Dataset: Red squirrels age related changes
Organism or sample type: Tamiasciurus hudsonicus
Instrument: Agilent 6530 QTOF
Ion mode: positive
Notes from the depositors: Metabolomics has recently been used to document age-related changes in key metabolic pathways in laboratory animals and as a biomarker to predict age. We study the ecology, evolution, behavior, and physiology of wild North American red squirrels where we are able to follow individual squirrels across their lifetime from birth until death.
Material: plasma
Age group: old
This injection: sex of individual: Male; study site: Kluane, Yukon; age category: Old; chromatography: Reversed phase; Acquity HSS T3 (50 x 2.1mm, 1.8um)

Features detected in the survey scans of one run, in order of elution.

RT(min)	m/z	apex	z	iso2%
0.57	354.896	6.8e3	-	-
0.58	410.856	1.5e4	-	-
0.58	342.869	1.1e4	-	-
0.58	191.076	9.5e3	1	-
0.58	234.894	7.4e3	-	-
0.58	344.867	6.1e3	-	-
0.58	470.812	5.9e3	-	-
0.58	536.802	5.8e3	-	-
0.58	148.935	5.7e3	-	-
0.58	284.909	5.6e3	-	-
0.58	480.839	5.4e3	-	-
0.59	402.827	7.8e3	-	-
0.59	274.880	5.9e3	-	-
0.59	334.837	5.1e3	-	-
0.59	332.841	5.0e3	-	-
0.59	200.041	4.5e3	-	-
0.59	458.786	4.4e3	-	-
0.59	183.111	4.0e3	-	-
0.59	714.670	2.8e3	-	-
0.59	208.891	1.9e4	-	-
0.59	392.795	7.8e3	-	-
0.59	390.799	6.7e3	-	-
0.59	197.102	6.6e3	-	-
0.59	189.159	4.3e3	-	-
0.59	224.865	4.2e3	-	-
0.59	452.752	3.9e3	-	-
0.59	394.795	3.7e3	-	-
0.59	448.759	3.6e3	-	-
0.60	264.853	1.0e4	-	-
0.60	266.850	9.4e3	-	-
0.60	268.848	3.6e3	-	-
0.60	326.806	3.3e3	-	-
0.62	670.709	3.3e3	-	-
0.62	848.582	2.8e3	-	-
0.64	273.100	1.7e4	-	-
0.64	220.044	7.9e3	-	-
0.64	263.057	6.1e3	-	-
0.64	141.051	4.3e3	-	-
0.64	241.083	5.8e3	-	-
0.64	259.128	4.8e3	-	-
